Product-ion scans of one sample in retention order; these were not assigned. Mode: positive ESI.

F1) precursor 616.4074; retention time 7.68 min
Product m/z, relative abundance
229.9215, 370
243.9420, 999
245.9336, 763
289.9419, 548
311.2926, 671
331.9554, 392
393.9843, 521
475.9951, 784
540.0072, 575
558.0097, 607

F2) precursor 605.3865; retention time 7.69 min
Product m/z, relative abundance
133.0876, 38
216.0822, 41
232.1301, 40
311.2949, 252
571.3556, 56
594.9218, 48
602.4401, 86
603.4083, 38
603.4354, 46
605.3884, 999

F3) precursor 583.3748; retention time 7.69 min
Product m/z, relative abundance
125.0862, 43
133.0877, 53
177.1235, 58
256.2589, 50
311.2935, 130
312.3069, 61
353.2217, 46
472.2892, 47
563.4200, 49
583.3762, 999

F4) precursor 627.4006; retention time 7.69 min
Product m/z, relative abundance
99.9920, 89
145.1023, 89
311.2997, 151
439.3633, 89
483.3274, 87
624.0377, 894
624.4310, 87
625.0319, 131
625.4296, 175
627.4007, 999

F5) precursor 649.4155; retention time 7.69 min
Product m/z, relative abundance
118.0951, 60
177.1195, 95
343.2526, 60
387.2694, 75
606.3835, 69
615.4464, 69
616.4160, 99
646.9398, 131
647.4361, 157
649.4123, 999

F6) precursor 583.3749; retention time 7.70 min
Product m/z, relative abundance
158.9798, 33
177.1129, 44
311.2975, 220
312.3014, 67
351.2497, 37
559.0311, 39
573.4119, 34
580.3531, 52
581.4221, 34
583.3754, 999

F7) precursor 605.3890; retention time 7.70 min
Product m/z, relative abundance
133.0862, 71
227.2331, 76
311.2951, 229
347.9872, 76
365.2477, 120
402.2477, 120
601.9810, 82
602.8650, 79
603.4241, 183
605.3889, 999

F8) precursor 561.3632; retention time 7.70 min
Product m/z, relative abundance
89.0596, 88
133.0829, 68
151.1159, 55
210.1198, 80
211.0338, 60
311.2973, 187
524.3451, 60
558.3868, 72
559.3671, 72
561.3589, 999

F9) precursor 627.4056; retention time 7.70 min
Product m/z, relative abundance
117.9598, 121
248.9311, 147
310.9682, 111
311.2933, 323
421.3477, 124
439.3648, 180
542.0235, 163
624.0314, 999
625.0402, 131
627.4045, 953

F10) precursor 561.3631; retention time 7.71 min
Product m/z, relative abundance
177.1120, 67
311.2938, 143
312.3006, 45
337.2212, 49
521.3574, 48
558.4167, 64
558.8612, 46
559.3596, 49
559.4134, 102
561.3607, 999

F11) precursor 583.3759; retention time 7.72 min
Product m/z, relative abundance
132.9971, 49
221.1338, 54
311.2983, 82
313.2771, 50
555.7442, 62
555.9799, 49
558.0304, 70
573.3793, 75
581.3957, 90
583.3743, 999

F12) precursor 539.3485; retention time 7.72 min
Product m/z, relative abundance
133.0889, 157
156.1024, 82
175.0981, 58
192.1011, 86
311.2951, 241
312.2955, 165
454.2855, 71
520.3812, 80
537.3774, 153
539.3488, 999

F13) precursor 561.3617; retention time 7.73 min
Product m/z, relative abundance
199.0583, 27
232.1301, 29
311.2889, 60
361.2041, 37
498.9301, 28
510.3256, 31
527.2606, 30
528.3132, 27
550.3763, 29
561.3643, 999

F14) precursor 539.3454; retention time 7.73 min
Product m/z, relative abundance
80.9463, 84
137.0557, 66
311.2953, 285
313.1686, 61
355.2125, 71
406.3111, 58
452.3469, 58
494.2730, 58
537.3784, 102
539.3498, 999

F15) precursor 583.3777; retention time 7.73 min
Product m/z, relative abundance
89.0585, 82
124.0781, 70
133.0843, 118
210.1173, 91
311.2961, 191
398.3550, 134
465.3716, 88
580.3050, 79
581.2943, 76
583.3785, 999

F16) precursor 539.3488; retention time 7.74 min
Product m/z, relative abundance
137.0952, 43
177.1044, 46
199.0184, 43
270.2946, 46
311.3054, 124
322.1375, 46
536.3812, 43
537.3582, 46
537.3917, 59
539.3462, 999

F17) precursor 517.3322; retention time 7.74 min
Product m/z, relative abundance
189.1505, 61
208.0162, 58
221.1423, 97
311.2832, 68
407.2592, 78
421.4369, 78
497.3845, 87
503.3709, 68
510.9794, 56
517.3362, 999

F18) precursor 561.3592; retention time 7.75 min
Product m/z, relative abundance
233.1767, 100
239.1770, 87
254.1385, 87
282.2814, 121
304.0041, 72
420.0749, 72
443.2592, 91
449.2833, 91
512.9750, 91
561.3619, 999

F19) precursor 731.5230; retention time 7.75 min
Product m/z, relative abundance
206.9294, 75
216.1026, 69
237.1730, 102
251.1624, 69
273.8658, 78
301.2204, 84
368.2195, 72
387.2605, 99
443.2418, 81
731.5283, 999

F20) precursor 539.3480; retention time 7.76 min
Product m/z, relative abundance
89.0593, 66
165.0950, 56
201.0294, 50
273.1127, 50
311.2932, 81
437.7974, 66
477.1879, 72
497.1749, 56
537.3704, 210
539.3511, 999

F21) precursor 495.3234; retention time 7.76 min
Product m/z, relative abundance
89.0632, 67
163.1233, 98
193.0815, 76
215.0781, 110
311.2989, 339
351.1237, 70
391.3337, 73
449.1321, 67
455.3207, 70
495.3235, 999

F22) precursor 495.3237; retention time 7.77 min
Product m/z, relative abundance
131.1152, 72
233.1275, 62
278.9214, 67
311.2905, 300
345.0015, 67
425.0215, 70
453.3341, 221
492.4626, 79
493.3583, 115
495.3217, 999

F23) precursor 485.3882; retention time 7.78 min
Product m/z, relative abundance
83.0947, 77
111.0515, 89
122.1081, 65
173.1010, 92
239.0087, 65
241.2556, 71
382.1682, 65
414.8862, 68
483.3713, 71
485.3828, 999

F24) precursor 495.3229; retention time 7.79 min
Product m/z, relative abundance
107.9682, 72
161.0606, 55
177.1132, 110
309.2200, 67
311.2934, 207
383.2875, 61
410.9809, 57
453.3467, 70
468.9348, 53
495.3235, 999

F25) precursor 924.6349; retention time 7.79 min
Product m/z, relative abundance
123.0786, 73
331.2231, 70
375.2336, 75
876.5755, 78
896.5872, 75
920.6887, 120
921.2916, 130
921.6774, 94
922.0061, 177
924.6337, 999

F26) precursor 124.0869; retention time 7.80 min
Product m/z, relative abundance
115.9645, 48
124.0874, 999

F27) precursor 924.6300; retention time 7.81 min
Product m/z, relative abundance
309.0952, 70
311.2841, 70
321.9016, 70
841.5449, 76
904.5727, 87
921.5626, 115
921.6105, 151
922.0179, 207
922.6562, 120
924.6324, 999

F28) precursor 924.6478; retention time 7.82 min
Product m/z, relative abundance
173.0233, 116
222.0732, 146
437.1594, 103
581.3713, 125
790.0082, 116
811.5490, 121
922.0096, 568
922.9420, 142
922.9957, 116
924.6349, 999

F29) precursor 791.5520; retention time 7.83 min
Product m/z, relative abundance
426.3697, 29
603.5297, 67
606.6124, 29
729.9600, 37
764.9983, 31
788.4993, 29
788.6773, 30
789.5403, 66
789.5811, 59
791.5439, 999

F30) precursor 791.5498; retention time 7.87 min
Product m/z, relative abundance
206.0940, 19
311.2944, 22
588.7258, 21
603.5433, 37
705.3338, 19
770.9883, 20
787.5341, 15
787.5949, 14
789.5450, 121
791.5477, 999

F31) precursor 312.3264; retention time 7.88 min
Product m/z, relative abundance
88.0763, 371
156.9903, 44
168.0564, 37
182.0892, 52
217.1741, 58
244.9792, 44
272.8070, 37
273.1992, 39
286.2279, 42
312.3277, 999

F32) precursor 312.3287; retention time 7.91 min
Product m/z, relative abundance
85.1012, 30
88.0783, 168
213.1577, 36
235.2417, 27
277.1473, 21
295.1635, 28
310.1403, 25
310.3087, 36
312.3278, 999

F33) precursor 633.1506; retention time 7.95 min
Product m/z, relative abundance
227.0374, 54
265.0403, 78
311.2971, 223
312.2975, 73
355.0706, 76
359.0316, 91
446.1173, 81
631.4203, 179
631.4758, 66
633.1480, 999

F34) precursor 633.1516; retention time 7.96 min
Product m/z, relative abundance
221.1351, 58
223.0719, 58
227.0499, 56
239.0885, 49
239.2297, 51
281.0514, 81
311.2954, 153
373.0980, 51
630.4640, 110
633.1504, 999

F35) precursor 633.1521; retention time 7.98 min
Product m/z, relative abundance
97.0769, 49
210.1296, 46
225.0464, 35
281.0448, 40
301.0688, 36
374.1016, 56
630.5058, 36
631.4067, 58
631.4852, 75
633.1490, 999

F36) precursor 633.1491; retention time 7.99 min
Product m/z, relative abundance
86.0615, 67
189.0520, 69
311.2883, 113
371.1002, 80
571.4116, 65
608.3939, 107
630.4737, 67
631.4288, 86
631.4742, 92
633.1489, 999

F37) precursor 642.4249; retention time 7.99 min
Product m/z, relative abundance
102.0672, 88
144.0747, 109
177.1116, 88
220.9653, 103
364.2710, 79
560.9410, 88
567.2432, 85
639.4764, 103
640.4490, 157
642.4259, 999

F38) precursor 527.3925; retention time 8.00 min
Product m/z, relative abundance
101.0592, 12
173.1306, 8
227.1270, 10
341.9918, 8
403.2022, 9
415.0181, 12
443.3052, 11
460.2349, 10
525.3523, 18
527.3941, 999

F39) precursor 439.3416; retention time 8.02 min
Product m/z, relative abundance
97.1025, 38
155.0117, 31
223.1449, 29
256.1226, 31
323.2170, 29
375.0225, 35
381.0134, 35
398.0327, 31
437.3439, 56
439.3445, 999

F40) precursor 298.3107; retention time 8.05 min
Product m/z, relative abundance
85.1024, 33
161.1122, 38
233.9029, 21
274.8776, 23
286.0843, 18
298.3127, 999

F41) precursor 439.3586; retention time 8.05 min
Product m/z, relative abundance
95.0859, 63
111.1197, 82
145.1030, 71
149.0965, 73
159.1152, 84
191.1704, 71
200.9800, 67
233.1874, 80
279.2292, 55
439.3524, 999

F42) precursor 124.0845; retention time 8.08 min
Product m/z, relative abundance
83.0600, 66
124.0867, 999

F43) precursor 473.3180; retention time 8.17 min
Product m/z, relative abundance
173.0333, 281
249.0660, 417
250.0731, 133
305.1324, 227
345.1543, 83
361.1898, 641
362.1962, 157
417.2558, 857
418.2628, 199
473.3202, 999

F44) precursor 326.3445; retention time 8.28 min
Product m/z, relative abundance
87.0982, 250
143.0900, 158
164.1208, 142
244.0168, 191
261.8905, 250
270.1462, 133
279.9246, 158
284.2940, 999
285.2990, 291

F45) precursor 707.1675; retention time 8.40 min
Product m/z, relative abundance
167.0578, 54
169.0515, 40
171.1341, 34
225.0558, 40
227.2014, 29
297.0837, 35
374.0867, 34
382.7713, 32
600.4186, 34
707.1653, 999

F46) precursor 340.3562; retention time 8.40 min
Product m/z, relative abundance
80.9458, 55
97.0640, 147
97.0983, 61
125.1306, 86
136.9594, 73
185.8812, 58
240.2208, 61
272.9767, 89
338.3461, 82
340.3601, 999

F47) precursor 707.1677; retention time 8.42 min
Product m/z, relative abundance
226.0528, 35
240.8809, 38
267.0130, 34
356.0696, 55
372.1164, 30
373.0968, 54
408.2465, 32
421.3542, 33
447.1213, 33
707.1689, 999

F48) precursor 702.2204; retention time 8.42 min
Product m/z, relative abundance
223.0645, 999
224.0653, 411
281.0490, 599
285.0116, 447
297.0909, 599
299.0649, 400
355.0708, 811
373.1043, 411
446.1342, 482
667.1865, 400

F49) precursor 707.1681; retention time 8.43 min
Product m/z, relative abundance
115.0867, 44
190.8993, 44
274.9129, 42
357.0651, 60
372.1045, 96
373.0991, 70
460.3034, 48
476.6555, 48
659.6361, 47
707.1685, 999

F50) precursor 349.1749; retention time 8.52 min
Product m/z, relative abundance
202.9036, 456
226.1333, 599
264.1167, 771
288.0620, 799
303.1680, 628
347.0385, 999

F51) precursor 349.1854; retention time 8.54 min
Product m/z, relative abundance
85.0633, 49
208.2071, 56
246.1052, 47
301.1160, 63
303.8979, 40
349.1815, 999

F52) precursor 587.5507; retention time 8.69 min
Product m/z, relative abundance
80.9475, 154
208.1039, 91
248.8630, 139
305.1555, 107
399.1165, 88
443.0212, 107
558.0141, 151
571.3784, 91
585.5043, 91
587.5527, 999

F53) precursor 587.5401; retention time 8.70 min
Product m/z, relative abundance
82.9267, 289
182.9637, 333
211.0947, 277
257.1881, 222
278.2239, 222
349.9554, 244
369.2049, 377
474.3349, 244
558.0064, 999
571.4628, 244

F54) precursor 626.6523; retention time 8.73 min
Product m/z, relative abundance
190.9015, 55
245.9360, 130
289.9423, 57
456.9930, 61
477.0002, 62
541.0107, 149
559.0238, 66
622.0235, 57
623.0302, 999
624.0330, 528

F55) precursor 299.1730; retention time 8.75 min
Product m/z, relative abundance
101.0630, 469
149.0846, 999
151.0627, 448
216.8772, 367
251.9048, 347
258.0836, 734
281.1365, 408
282.1664, 408
282.2866, 652
283.1771, 428

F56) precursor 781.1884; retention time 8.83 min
Product m/z, relative abundance
149.9314, 53
167.0616, 55
205.1946, 59
223.0676, 64
299.0630, 96
355.0675, 67
371.0963, 106
400.7356, 60
427.3724, 59
781.1865, 999

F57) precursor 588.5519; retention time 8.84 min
Product m/z, relative abundance
197.2066, 254
250.8505, 237
306.1999, 246
311.3125, 220
391.3023, 203
427.7589, 330
497.4261, 279
586.0386, 305
586.4418, 220
588.5546, 999

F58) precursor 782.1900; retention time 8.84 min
Product m/z, relative abundance
191.9305, 122
299.0733, 87
315.1099, 93
372.0982, 101
373.0956, 96
444.7190, 159
485.8006, 84
498.2909, 104
513.3733, 90
782.1917, 999

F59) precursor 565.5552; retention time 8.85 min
Product m/z, relative abundance
280.3492, 50
281.2998, 130
282.2798, 961
283.2814, 185
284.8127, 73
309.3356, 203
310.3125, 999
311.3098, 170
327.3408, 244
328.3284, 125

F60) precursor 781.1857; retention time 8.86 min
Product m/z, relative abundance
284.8131, 112
287.0089, 67
372.0975, 207
373.0381, 72
373.0980, 162
430.0869, 77
448.7380, 85
568.6562, 70
733.1684, 85
781.1846, 999

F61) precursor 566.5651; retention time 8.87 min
Product m/z, relative abundance
281.2971, 142
282.2426, 110
282.2798, 779
284.2906, 65
299.3082, 202
309.3261, 69
310.3125, 999
311.3180, 118
400.7388, 54
566.5696, 527

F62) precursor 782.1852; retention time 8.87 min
Product m/z, relative abundance
123.0804, 80
190.9047, 116
217.1039, 193
247.1317, 74
265.0241, 69
415.1157, 74
596.7830, 85
767.1232, 74
779.4720, 77
782.1849, 999

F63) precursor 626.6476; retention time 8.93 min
Product m/z, relative abundance
190.9015, 101
244.9277, 44
245.9359, 46
332.9531, 36
456.9968, 52
541.0083, 48
559.0119, 56
623.0316, 999
624.0383, 442
625.0366, 66

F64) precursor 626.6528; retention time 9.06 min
Product m/z, relative abundance
190.9017, 121
208.9127, 43
267.9442, 37
274.9295, 35
311.9489, 32
477.9910, 32
541.0087, 68
623.0311, 999
624.0316, 386
625.0311, 66

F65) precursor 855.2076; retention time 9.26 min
Product m/z, relative abundance
190.8993, 182
299.0639, 106
355.0672, 115
373.0921, 126
446.1254, 80
521.1478, 87
546.6337, 65
572.4512, 65
851.1318, 58
855.2016, 999

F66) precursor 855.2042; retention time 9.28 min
Product m/z, relative abundance
190.9037, 246
224.0661, 86
360.0397, 87
371.0963, 109
372.0940, 82
373.0984, 67
374.0817, 77
851.5770, 106
853.2580, 75
855.2054, 999

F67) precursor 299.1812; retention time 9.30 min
Product m/z, relative abundance
89.0590, 96
131.0858, 68
135.0059, 74
174.0930, 62
187.0754, 113
203.9078, 153
252.1124, 48
297.2050, 65
299.1839, 999

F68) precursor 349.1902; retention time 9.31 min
Product m/z, relative abundance
136.1026, 350
194.0958, 508
209.0729, 385
243.1103, 315
260.8883, 385
266.1329, 456
331.1349, 280
333.2143, 631
347.1678, 999

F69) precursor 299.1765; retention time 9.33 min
Product m/z, relative abundance
85.9975, 488
116.1055, 488
184.8872, 441
185.0724, 790
193.8764, 511
229.0940, 581
252.8832, 511
253.1799, 999
258.1768, 743
270.8985, 558

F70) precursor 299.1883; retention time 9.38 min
Product m/z, relative abundance
121.0776, 634
138.9686, 463
148.0452, 536
175.0950, 439
179.0709, 853
184.8898, 487
225.0380, 731
233.9065, 560
253.1821, 999
297.2058, 804

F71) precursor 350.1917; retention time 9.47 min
Product m/z, relative abundance
181.0017, 124
190.9068, 96
237.1097, 148
244.0928, 76
293.1381, 115
301.1501, 91
302.1185, 86
350.1873, 999

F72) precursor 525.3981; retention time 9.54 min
Product m/z, relative abundance
80.9538, 85
160.9653, 87
190.8522, 56
190.9027, 999
192.9040, 123
293.1267, 59
295.0911, 62
337.1325, 77
455.0080, 59
523.2726, 144

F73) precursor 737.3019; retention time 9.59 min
Product m/z, relative abundance
173.0774, 138
184.8891, 89
200.9554, 69
457.2527, 86
569.3823, 999
570.3864, 428
571.4112, 91
574.7576, 69
670.9839, 71
735.0342, 71

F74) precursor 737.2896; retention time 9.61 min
Product m/z, relative abundance
184.8947, 70
239.0880, 65
402.0732, 95
457.2517, 88
549.2885, 62
569.3840, 999
570.3952, 380
571.3948, 77
735.2345, 59
735.3404, 103

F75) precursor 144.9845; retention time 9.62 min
Product m/z, relative abundance
103.9556, 50
118.9660, 62
121.9665, 999
122.9677, 65
124.0281, 72
131.9600, 192
144.9840, 190

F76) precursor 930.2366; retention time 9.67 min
Product m/z, relative abundance
261.1310, 167
310.8159, 139
372.1057, 261
426.0851, 161
446.1217, 178
448.1366, 161
591.9068, 161
813.0439, 178
926.5170, 211
930.2238, 999

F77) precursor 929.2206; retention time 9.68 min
Product m/z, relative abundance
225.0458, 163
227.0374, 141
239.0962, 163
299.0577, 157
356.0591, 116
357.0732, 129
358.0610, 119
371.1024, 116
432.1688, 110
929.2292, 999

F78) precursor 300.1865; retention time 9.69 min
Product m/z, relative abundance
89.0619, 599
116.9723, 360
132.9874, 340
184.8877, 420
233.0695, 440
242.8492, 340
295.9825, 380
298.3465, 440
300.1844, 999

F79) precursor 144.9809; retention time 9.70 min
Product m/z, relative abundance
103.9562, 66
118.9692, 56
121.9650, 999
123.9662, 43
131.9610, 137
144.9830, 503

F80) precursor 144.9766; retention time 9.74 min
Product m/z, relative abundance
117.9825, 42
120.9772, 25
121.9663, 999
123.9583, 38
131.9614, 118

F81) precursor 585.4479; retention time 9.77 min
Product m/z, relative abundance
80.9476, 169
145.0162, 46
195.1216, 47
248.8595, 49
278.9077, 37
407.3782, 54
416.7805, 80
529.3801, 63
558.0222, 50
585.4493, 999

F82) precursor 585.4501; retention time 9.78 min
Product m/z, relative abundance
80.9470, 31
107.9702, 43
129.9900, 33
190.9044, 53
208.9091, 48
250.8578, 46
251.0867, 29
310.3128, 29
529.3845, 37
585.4498, 999

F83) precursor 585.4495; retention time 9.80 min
Product m/z, relative abundance
80.9478, 249
190.9044, 83
212.9185, 41
246.9154, 40
248.8593, 74
258.8938, 42
287.9525, 45
530.3908, 53
558.0139, 41
585.4506, 999

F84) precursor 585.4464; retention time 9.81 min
Product m/z, relative abundance
80.9473, 39
82.9452, 32
115.9641, 50
190.9028, 52
217.0980, 38
311.3402, 32
385.2101, 28
415.9009, 28
583.4445, 36
585.4462, 999

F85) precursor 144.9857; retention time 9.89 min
Product m/z, relative abundance
121.9663, 999
123.9639, 176
128.0506, 39
131.9612, 183
144.9829, 421

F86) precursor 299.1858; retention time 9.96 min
Product m/z, relative abundance
132.9843, 916
145.9052, 555
158.9541, 527
173.0377, 721
213.0224, 999
215.0381, 472
232.9589, 638
253.1837, 971
270.9955, 583

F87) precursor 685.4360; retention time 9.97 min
Product m/z, relative abundance
80.9470, 51
190.8970, 54
281.1443, 43
294.9418, 45
410.1263, 45
428.8057, 41
660.0308, 49
664.1655, 45
682.4487, 43
685.4401, 999

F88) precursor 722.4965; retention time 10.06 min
Product m/z, relative abundance
439.1994, 45
495.2650, 43
496.2728, 32
551.3292, 83
607.3932, 63
608.3867, 37
663.4480, 108
664.4623, 73
685.4351, 999
686.4423, 284

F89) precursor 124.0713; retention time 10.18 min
Product m/z, relative abundance
83.0623, 999
108.0426, 389
115.9649, 559
120.9513, 423

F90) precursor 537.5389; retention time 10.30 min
Product m/z, relative abundance
137.0629, 81
281.2978, 195
282.2820, 999
283.2842, 242
299.3072, 316
300.3142, 89
347.0825, 74
534.4548, 81
535.3347, 121
537.5401, 969

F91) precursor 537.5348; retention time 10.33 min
Product m/z, relative abundance
279.0542, 56
281.2990, 282
282.2815, 921
283.2794, 137
299.3093, 261
336.7980, 52
368.9902, 53
489.8099, 94
496.9767, 62
537.5403, 999

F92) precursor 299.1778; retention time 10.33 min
Product m/z, relative abundance
90.9756, 999
129.9889, 925
199.1097, 666
215.1318, 777
252.8871, 851
253.1718, 666
297.2436, 740

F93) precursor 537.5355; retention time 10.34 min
Product m/z, relative abundance
281.2971, 113
282.2812, 999
283.2821, 164
285.8147, 40
299.3065, 228
300.3087, 104
489.7906, 47
490.0007, 46
535.3380, 52
537.5377, 717

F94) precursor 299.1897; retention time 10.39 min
Product m/z, relative abundance
90.9746, 884
132.9887, 961
204.1369, 884
213.0619, 653
242.9397, 999

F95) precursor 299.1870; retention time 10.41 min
Product m/z, relative abundance
129.9838, 95
184.8879, 113
189.0047, 48
197.1486, 66
253.1782, 81
271.0088, 75
297.1483, 101
299.1847, 999
